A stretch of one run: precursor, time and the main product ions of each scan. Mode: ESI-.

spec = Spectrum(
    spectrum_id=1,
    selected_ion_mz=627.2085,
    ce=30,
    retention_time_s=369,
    msms=[
    (551.1984, 100)
]
)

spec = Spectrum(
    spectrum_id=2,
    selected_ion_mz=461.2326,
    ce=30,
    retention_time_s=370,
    msms=[
    (161.0227, 100),
    (135.0444, 82),
    (429.2315, 77),
    (293.2107, 65),
    (134.0385, 64),
    (179.0346, 50),
    (193.0507, 32),
    (175.0390, 29),
    (275.2038, 27)
]
)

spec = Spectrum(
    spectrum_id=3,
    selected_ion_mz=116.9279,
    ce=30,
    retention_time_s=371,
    msms=[
    (100.9271, 100),
    (100.1154, 25)
]
)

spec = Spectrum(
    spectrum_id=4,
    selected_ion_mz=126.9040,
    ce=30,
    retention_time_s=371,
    msms=[
    (126.9034, 100)
]
)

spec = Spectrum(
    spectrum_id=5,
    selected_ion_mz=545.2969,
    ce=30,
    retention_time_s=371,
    msms=[
    (263.2006, 100)
]
)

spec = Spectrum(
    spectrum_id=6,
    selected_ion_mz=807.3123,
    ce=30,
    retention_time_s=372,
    msms=[
    (130.9435, 100),
    (100.9331, 61)
]
)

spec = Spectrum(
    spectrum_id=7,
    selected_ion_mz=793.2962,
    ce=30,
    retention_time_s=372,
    msms=[
    (116.9280, 100)
]
)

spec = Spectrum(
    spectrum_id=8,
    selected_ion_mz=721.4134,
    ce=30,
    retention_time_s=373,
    msms=[
    (397.1354, 100),
    (277.2173, 58),
    (415.1461, 40),
    (235.0820, 13),
    (161.0448, 6),
    (179.0557, 5),
    (101.0240, 5),
    (119.0344, 5),
    (305.0883, 4),
    (125.0239, 4),
    (287.0773, 4),
    (143.0341, 4),
    (113.0239, 3),
    (253.0927, 3),
    (323.0985, 2)
]
)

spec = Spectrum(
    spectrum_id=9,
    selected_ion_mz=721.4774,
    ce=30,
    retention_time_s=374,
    msms=[
    (397.1355, 100),
    (277.2173, 58),
    (415.1461, 41),
    (235.0820, 13),
    (179.0558, 6),
    (161.0451, 5),
    (125.0240, 5),
    (119.0346, 5),
    (101.0240, 4),
    (305.0877, 4),
    (113.0240, 4),
    (287.0773, 4),
    (253.0929, 3),
    (143.0344, 3)
]
)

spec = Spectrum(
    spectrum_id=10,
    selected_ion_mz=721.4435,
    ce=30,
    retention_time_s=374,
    msms=[
    (397.1355, 100),
    (277.2173, 63),
    (415.1461, 41),
    (235.0823, 13),
    (179.0559, 6),
    (125.0240, 6),
    (161.0451, 5),
    (101.0239, 5),
    (119.0346, 5),
    (113.0239, 5),
    (305.0877, 4),
    (143.0345, 4),
    (287.0775, 4),
    (253.0931, 3),
    (323.0980, 2)
]
)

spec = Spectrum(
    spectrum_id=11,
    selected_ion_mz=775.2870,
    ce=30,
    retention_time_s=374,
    msms=[
    (775.2866, 100),
    (451.0552, 78),
    (729.2800, 67),
    (739.2589, 57),
    (387.1650, 39),
    (116.9283, 38),
    (431.0332, 36),
    (100.9333, 20),
    (226.9669, 15),
    (377.0183, 12)
]
)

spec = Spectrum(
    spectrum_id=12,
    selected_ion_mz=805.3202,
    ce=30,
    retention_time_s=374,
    msms=[
    (128.9492, 100),
    (397.1309, 10),
    (100.9328, 10),
    (104.7457, 3)
]
)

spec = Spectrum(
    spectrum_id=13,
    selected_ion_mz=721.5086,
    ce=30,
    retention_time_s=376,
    msms=[
    (397.1355, 100),
    (277.2172, 59),
    (415.1460, 43),
    (235.0821, 13),
    (179.0558, 6),
    (161.0453, 5),
    (125.0241, 5),
    (101.0238, 5),
    (119.0345, 4),
    (305.0875, 4),
    (143.0345, 4),
    (287.0771, 4),
    (113.0238, 4),
    (253.0928, 3)
]
)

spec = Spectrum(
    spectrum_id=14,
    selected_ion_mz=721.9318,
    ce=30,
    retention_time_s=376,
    msms=[
    (397.1353, 100),
    (398.1385, 79),
    (277.2172, 50),
    (278.2206, 43),
    (415.1462, 42),
    (416.1493, 32),
    (235.0824, 16),
    (179.0558, 8),
    (161.0452, 7),
    (125.0239, 6),
    (101.0241, 6),
    (119.0342, 6),
    (305.0881, 6),
    (236.0855, 5),
    (287.0774, 5),
    (113.0242, 5),
    (143.0347, 5),
    (253.0930, 4),
    (676.3649, 3),
    (306.0915, 3),
    (180.0599, 2),
    (288.0811, 2)
]
)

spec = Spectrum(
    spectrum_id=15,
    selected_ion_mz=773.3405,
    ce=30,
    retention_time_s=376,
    msms=[
    (130.9447, 100)
]
)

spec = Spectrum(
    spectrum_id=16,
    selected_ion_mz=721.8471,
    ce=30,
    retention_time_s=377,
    msms=[
    (397.1356, 100),
    (398.1390, 56),
    (277.2174, 50),
    (415.1455, 41),
    (278.2206, 30),
    (416.1494, 23),
    (235.0819, 15),
    (179.0560, 8),
    (101.0239, 7),
    (125.0238, 6),
    (161.0451, 6),
    (143.0343, 6),
    (119.0346, 6),
    (113.0241, 4),
    (236.0859, 4),
    (253.0922, 4),
    (287.0776, 4),
    (305.0880, 4),
    (323.0979, 3),
    (221.0667, 2)
]
)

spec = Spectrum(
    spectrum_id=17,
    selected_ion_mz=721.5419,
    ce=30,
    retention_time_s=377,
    msms=[
    (397.1357, 100),
    (277.2173, 57),
    (415.1461, 41),
    (235.0822, 13),
    (179.0560, 5),
    (161.0452, 5),
    (119.0346, 5),
    (125.0239, 5),
    (101.0239, 4),
    (305.0879, 4),
    (143.0345, 4),
    (113.0239, 4),
    (287.0774, 4),
    (253.0928, 3)
]
)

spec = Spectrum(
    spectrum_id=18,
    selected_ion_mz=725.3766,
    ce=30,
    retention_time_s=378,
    msms=[
    (399.1403, 100),
    (278.2205, 74),
    (400.1438, 53),
    (279.2239, 37),
    (417.1490, 33),
    (418.1515, 33),
    (419.1580, 29),
    (401.1443, 28),
    (237.0860, 25),
    (277.2162, 25),
    (181.0591, 19),
    (291.2946, 8)
]
)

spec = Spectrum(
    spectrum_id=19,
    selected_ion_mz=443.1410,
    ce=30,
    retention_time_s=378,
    msms=[
    (235.0824, 100),
    (231.7943, 57)
]
)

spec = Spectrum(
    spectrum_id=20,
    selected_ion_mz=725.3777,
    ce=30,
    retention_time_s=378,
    msms=[
    (400.1425, 100),
    (278.2205, 95),
    (399.1430, 77),
    (398.1382, 65),
    (419.1550, 55),
    (401.1468, 52),
    (417.1519, 49),
    (397.1342, 43),
    (277.2177, 40),
    (279.0930, 26)
]
)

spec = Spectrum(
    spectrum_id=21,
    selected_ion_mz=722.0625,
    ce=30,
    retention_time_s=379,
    msms=[
    (397.1356, 100),
    (398.1390, 81),
    (278.2207, 48),
    (277.2173, 43),
    (415.1462, 43),
    (416.1500, 33),
    (235.0822, 17),
    (125.0238, 6),
    (179.0560, 6),
    (119.0346, 6),
    (101.0240, 6),
    (236.0859, 6),
    (143.0346, 5),
    (161.0446, 5),
    (305.0876, 5),
    (113.0243, 5),
    (287.0774, 4),
    (676.3641, 4),
    (253.0924, 3),
    (306.0918, 3),
    (180.0589, 3),
    (288.0808, 2)
]
)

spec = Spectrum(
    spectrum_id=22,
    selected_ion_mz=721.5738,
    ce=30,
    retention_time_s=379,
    msms=[
    (397.1357, 100),
    (277.2173, 57),
    (415.1461, 41),
    (235.0822, 13),
    (179.0559, 6),
    (101.0239, 5),
    (161.0453, 5),
    (125.0240, 4),
    (119.0345, 4),
    (305.0880, 4),
    (143.0343, 4),
    (287.0777, 3),
    (113.0240, 3),
    (253.0935, 3)
]
)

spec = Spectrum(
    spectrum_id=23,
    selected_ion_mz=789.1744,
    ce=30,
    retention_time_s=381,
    msms=[
    (112.9852, 100),
    (130.9442, 19),
    (100.9333, 14),
    (345.2056, 11),
    (397.1346, 9),
    (697.3383, 7),
    (415.1461, 6),
    (419.1135, 3),
    (675.3597, 3)
]
)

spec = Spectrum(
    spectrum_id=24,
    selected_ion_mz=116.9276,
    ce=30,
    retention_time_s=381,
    msms=[
    (100.9259, 100)
]
)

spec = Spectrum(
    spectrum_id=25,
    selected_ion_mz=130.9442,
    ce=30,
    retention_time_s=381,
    msms=[
    (100.9331, 100)
]
)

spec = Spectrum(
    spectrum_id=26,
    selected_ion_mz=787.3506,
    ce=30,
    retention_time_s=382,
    msms=[
    (110.9751, 100),
    (110.9855, 74)
]
)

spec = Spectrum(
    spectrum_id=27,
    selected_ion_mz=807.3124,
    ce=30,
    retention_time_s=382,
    msms=[
    (130.9438, 100),
    (100.9331, 54)
]
)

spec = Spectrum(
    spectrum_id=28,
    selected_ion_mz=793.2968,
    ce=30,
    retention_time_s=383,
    msms=[
    (116.9281, 100)
]
)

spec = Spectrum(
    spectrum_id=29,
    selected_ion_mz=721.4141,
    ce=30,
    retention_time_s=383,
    msms=[
    (397.1357, 100),
    (277.2174, 57),
    (415.1461, 42),
    (235.0823, 13),
    (179.0557, 5),
    (119.0346, 5),
    (125.0239, 5),
    (161.0451, 5),
    (305.0881, 4),
    (101.0239, 4),
    (113.0241, 4),
    (287.0774, 4),
    (143.0344, 4),
    (253.0930, 3),
    (323.0987, 2)
]
)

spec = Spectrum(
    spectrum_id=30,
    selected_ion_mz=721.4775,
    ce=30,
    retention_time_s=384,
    msms=[
    (397.1357, 100),
    (277.2173, 55),
    (415.1463, 39),
    (235.0825, 12),
    (179.0562, 5),
    (161.0451, 5),
    (101.0239, 5),
    (305.0880, 4),
    (119.0345, 4),
    (125.0240, 4),
    (287.0776, 4),
    (113.0239, 3),
    (143.0346, 3),
    (253.0925, 3)
]
)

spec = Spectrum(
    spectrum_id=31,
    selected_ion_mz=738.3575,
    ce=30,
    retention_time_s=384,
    msms=[
    (130.9438, 100)
]
)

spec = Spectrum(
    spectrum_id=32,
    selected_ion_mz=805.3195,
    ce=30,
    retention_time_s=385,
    msms=[
    (128.9495, 100),
    (116.9271, 14),
    (130.9420, 11),
    (397.1374, 9),
    (713.3113, 6)
]
)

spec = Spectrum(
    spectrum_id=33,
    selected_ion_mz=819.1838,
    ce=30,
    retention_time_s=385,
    msms=[
    (130.9436, 100),
    (100.9335, 57),
    (675.3593, 6)
]
)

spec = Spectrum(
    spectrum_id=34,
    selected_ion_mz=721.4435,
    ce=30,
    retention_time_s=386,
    msms=[
    (397.1356, 100),
    (277.2173, 58),
    (415.1463, 40),
    (235.0821, 12),
    (179.0559, 6),
    (125.0243, 5),
    (161.0454, 5),
    (305.0874, 4),
    (101.0238, 4),
    (119.0347, 4),
    (113.0241, 4),
    (143.0345, 4),
    (287.0778, 3),
    (253.0929, 3),
    (675.3608, 2)
]
)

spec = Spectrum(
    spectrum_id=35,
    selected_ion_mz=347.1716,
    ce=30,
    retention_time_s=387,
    msms=[
    (301.1668, 100),
    (217.0700, 59)
]
)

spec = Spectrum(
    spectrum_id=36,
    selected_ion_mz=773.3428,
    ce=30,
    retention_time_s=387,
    msms=[
    (527.2849, 100)
]
)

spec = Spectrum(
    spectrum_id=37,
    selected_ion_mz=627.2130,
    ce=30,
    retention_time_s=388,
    msms=[
    (116.9280, 100),
    (154.9447, 25),
    (609.1990, 22)
]
)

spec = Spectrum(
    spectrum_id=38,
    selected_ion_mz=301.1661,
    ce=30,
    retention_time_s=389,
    msms=[
    (217.0722, 100),
    (285.1339, 47),
    (301.1702, 11),
    (143.0546, 10)
]
)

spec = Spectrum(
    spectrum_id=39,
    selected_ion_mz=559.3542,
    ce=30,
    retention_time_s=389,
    msms=[
    (277.2175, 100),
    (253.0932, 10)
]
)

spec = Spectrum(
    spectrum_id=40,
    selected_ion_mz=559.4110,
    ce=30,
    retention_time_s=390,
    msms=[
    (277.2175, 100),
    (253.0930, 11)
]
)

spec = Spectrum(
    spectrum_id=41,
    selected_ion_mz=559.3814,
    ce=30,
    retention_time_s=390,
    msms=[
    (277.2175, 100),
    (253.0931, 11)
]
)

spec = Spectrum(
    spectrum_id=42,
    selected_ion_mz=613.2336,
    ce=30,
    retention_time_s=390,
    msms=[
    (116.9281, 100),
    (100.9334, 97),
    (435.1829, 39),
    (277.2162, 32),
    (298.9876, 28),
    (387.1629, 26),
    (577.2140, 23),
    (156.9585, 22),
    (361.1507, 21),
    (504.1855, 20),
    (242.9596, 18),
    (224.9512, 17),
    (184.9530, 17),
    (434.1732, 17),
    (613.2386, 17),
    (250.9664, 16),
    (180.9582, 16),
    (167.9526, 15),
    (307.0127, 13),
    (226.9646, 12),
    (415.1604, 11),
    (194.9387, 10)
]
)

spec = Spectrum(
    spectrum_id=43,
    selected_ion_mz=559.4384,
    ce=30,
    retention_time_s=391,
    msms=[
    (277.2175, 100),
    (253.0929, 11)
]
)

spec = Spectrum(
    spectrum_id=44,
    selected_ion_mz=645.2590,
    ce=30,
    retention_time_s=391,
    msms=[
    (130.9438, 100),
    (100.9330, 83),
    (171.8763, 2)
]
)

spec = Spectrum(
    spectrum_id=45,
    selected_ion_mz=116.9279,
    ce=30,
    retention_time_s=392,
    msms=[
    (100.9259, 100)
]
)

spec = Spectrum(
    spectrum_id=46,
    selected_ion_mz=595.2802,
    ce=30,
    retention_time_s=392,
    msms=[
    (527.2878, 100),
    (277.2177, 45),
    (249.0629, 18),
    (267.0719, 15),
    (113.0229, 14),
    (161.0240, 6),
    (175.0215, 4),
    (353.0931, 4)
]
)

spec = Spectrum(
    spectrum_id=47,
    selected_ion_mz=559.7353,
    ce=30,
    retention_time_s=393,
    msms=[
    (277.2174, 100),
    (278.2209, 38),
    (253.0931, 14)
]
)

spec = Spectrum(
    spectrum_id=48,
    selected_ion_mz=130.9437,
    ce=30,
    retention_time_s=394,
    msms=[
    (100.9338, 100)
]
)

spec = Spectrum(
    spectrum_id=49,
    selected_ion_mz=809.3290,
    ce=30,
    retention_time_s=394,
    msms=[
    (130.9435, 100),
    (100.9332, 58),
    (295.2268, 15)
]
)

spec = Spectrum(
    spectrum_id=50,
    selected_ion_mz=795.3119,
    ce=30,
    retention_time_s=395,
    msms=[
    (116.9282, 100),
    (281.2135, 3)
]
)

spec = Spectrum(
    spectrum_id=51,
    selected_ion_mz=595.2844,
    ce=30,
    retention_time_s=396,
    msms=[
    (277.2166, 100),
    (527.2868, 84)
]
)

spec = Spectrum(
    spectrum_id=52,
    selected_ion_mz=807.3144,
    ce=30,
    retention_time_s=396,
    msms=[
    (130.9440, 100),
    (100.9331, 39),
    (128.9508, 23),
    (293.1761, 16),
    (235.0835, 7)
]
)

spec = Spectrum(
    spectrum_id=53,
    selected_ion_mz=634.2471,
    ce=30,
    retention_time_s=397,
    msms=[
    (116.9285, 100)
]
)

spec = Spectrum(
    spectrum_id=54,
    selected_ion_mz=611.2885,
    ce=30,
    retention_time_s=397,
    msms=[
    (114.9327, 100)
]
)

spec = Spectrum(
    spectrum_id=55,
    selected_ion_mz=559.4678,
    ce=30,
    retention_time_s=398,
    msms=[
    (277.2175, 100),
    (253.0931, 11)
]
)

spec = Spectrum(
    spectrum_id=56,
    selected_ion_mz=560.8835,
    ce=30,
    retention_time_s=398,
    msms=[
    (277.2173, 100),
    (278.2206, 88),
    (279.2236, 84),
    (253.0925, 14),
    (254.0959, 11),
    (255.0963, 9)
]
)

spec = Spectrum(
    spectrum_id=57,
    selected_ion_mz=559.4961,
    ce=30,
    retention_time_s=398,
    msms=[
    (277.2175, 100),
    (253.0930, 10)
]
)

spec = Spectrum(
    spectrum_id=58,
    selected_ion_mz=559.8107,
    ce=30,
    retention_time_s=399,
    msms=[
    (277.2174, 100),
    (278.2206, 83),
    (253.0936, 13),
    (254.0957, 4),
    (161.0454, 3)
]
)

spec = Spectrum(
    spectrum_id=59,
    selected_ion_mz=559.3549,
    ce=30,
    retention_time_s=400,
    msms=[
    (277.2175, 100),
    (253.0930, 10)
]
)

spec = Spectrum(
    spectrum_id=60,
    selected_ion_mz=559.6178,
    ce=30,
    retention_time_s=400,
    msms=[
    (277.2174, 100),
    (253.0930, 9)
]
)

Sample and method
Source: Ipomoea batatas
Acquired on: Shimadzu LCMS-9030
Preparation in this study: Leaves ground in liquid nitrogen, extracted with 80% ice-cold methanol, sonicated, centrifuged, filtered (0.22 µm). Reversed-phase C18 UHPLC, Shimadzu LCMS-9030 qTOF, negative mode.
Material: leaves
Method: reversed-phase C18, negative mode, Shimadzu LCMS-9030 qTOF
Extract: 80% methanol
Strain: Atacama
Sample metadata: sample source: leaves Biological Replication
Project: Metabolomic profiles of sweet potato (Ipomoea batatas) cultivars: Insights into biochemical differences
